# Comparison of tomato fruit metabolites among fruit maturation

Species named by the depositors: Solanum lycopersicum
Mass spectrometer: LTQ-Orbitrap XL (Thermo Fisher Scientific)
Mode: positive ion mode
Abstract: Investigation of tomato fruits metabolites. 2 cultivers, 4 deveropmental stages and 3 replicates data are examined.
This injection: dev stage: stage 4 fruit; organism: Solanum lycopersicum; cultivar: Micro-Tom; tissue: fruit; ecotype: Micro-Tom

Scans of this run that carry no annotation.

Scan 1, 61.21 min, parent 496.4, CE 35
282.8 / 11
478.7 / 100
496.7 / 9

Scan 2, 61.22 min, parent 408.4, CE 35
390.1 / 13
390.8 / 100
408.7 / 26

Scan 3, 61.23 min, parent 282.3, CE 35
281.8 / 100

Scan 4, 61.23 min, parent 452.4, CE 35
434.7 / 100
452.8 / 4

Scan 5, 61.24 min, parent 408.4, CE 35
390.6 / 100

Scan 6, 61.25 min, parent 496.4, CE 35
282.8 / 15
478.2 / 23
478.8 / 100
496.8 / 11

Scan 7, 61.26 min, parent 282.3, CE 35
281.9 / 100

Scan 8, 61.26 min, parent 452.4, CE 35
434.7 / 100
452.7 / 4

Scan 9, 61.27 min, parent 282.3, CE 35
154.8 / 15
186.8 / 4
222.7 / 6
264.7 / 100
265.8 / 30
267.0 / 50

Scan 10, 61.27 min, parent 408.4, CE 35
390.1 / 16
390.8 / 100
408.8 / 20

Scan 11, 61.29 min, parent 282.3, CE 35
281.9 / 100

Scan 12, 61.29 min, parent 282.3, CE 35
168.6 / 7
224.2 / 12
225.0 / 5
226.8 / 3
239.8 / 9
241.3 / 4
247.9 / 13
264.8 / 100
265.9 / 55
267.1 / 27
274.1 / 9

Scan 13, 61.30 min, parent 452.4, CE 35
434.8 / 100
452.7 / 5

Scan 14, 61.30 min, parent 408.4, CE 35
390.7 / 100
408.7 / 18

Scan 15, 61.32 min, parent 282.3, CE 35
281.8 / 100

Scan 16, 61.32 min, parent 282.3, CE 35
162.8 / 13
168.6 / 6
222.0 / 5
224.8 / 8
238.8 / 5
262.4 / 15
264.7 / 100
266.0 / 83
266.9 / 63

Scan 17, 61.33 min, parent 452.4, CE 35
434.1 / 8
434.7 / 100
452.8 / 5

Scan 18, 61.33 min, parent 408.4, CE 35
390.7 / 100
408.7 / 17

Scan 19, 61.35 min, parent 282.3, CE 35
281.8 / 100

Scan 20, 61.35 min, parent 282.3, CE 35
177.9 / 7
220.5 / 6
236.7 / 10
241.5 / 11
248.7 / 5
264.8 / 100
265.8 / 67
266.9 / 81
274.2 / 22

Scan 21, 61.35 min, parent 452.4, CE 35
238.8 / 4
434.7 / 100
452.7 / 6

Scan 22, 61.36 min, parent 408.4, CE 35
390.7 / 100
408.7 / 23

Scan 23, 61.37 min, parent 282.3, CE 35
281.9 / 100

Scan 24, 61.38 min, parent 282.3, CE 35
96.8 / 39
194.9 / 11
223.3 / 12
239.5 / 6
248.1 / 39
264.3 / 16
264.9 / 6
266.0 / 100
266.8 / 59
269.1 / 33

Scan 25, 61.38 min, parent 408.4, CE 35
390.6 / 100
408.7 / 17

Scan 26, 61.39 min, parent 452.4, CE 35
434.6 / 100
452.8 / 6

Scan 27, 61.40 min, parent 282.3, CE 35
281.8 / 100

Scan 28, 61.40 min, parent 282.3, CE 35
168.8 / 10
247.4 / 34
262.6 / 20
264.7 / 75
265.9 / 100
267.0 / 9

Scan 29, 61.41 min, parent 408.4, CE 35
390.6 / 100
408.7 / 19

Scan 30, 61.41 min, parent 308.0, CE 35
289.7 / 59
290.7 / 100
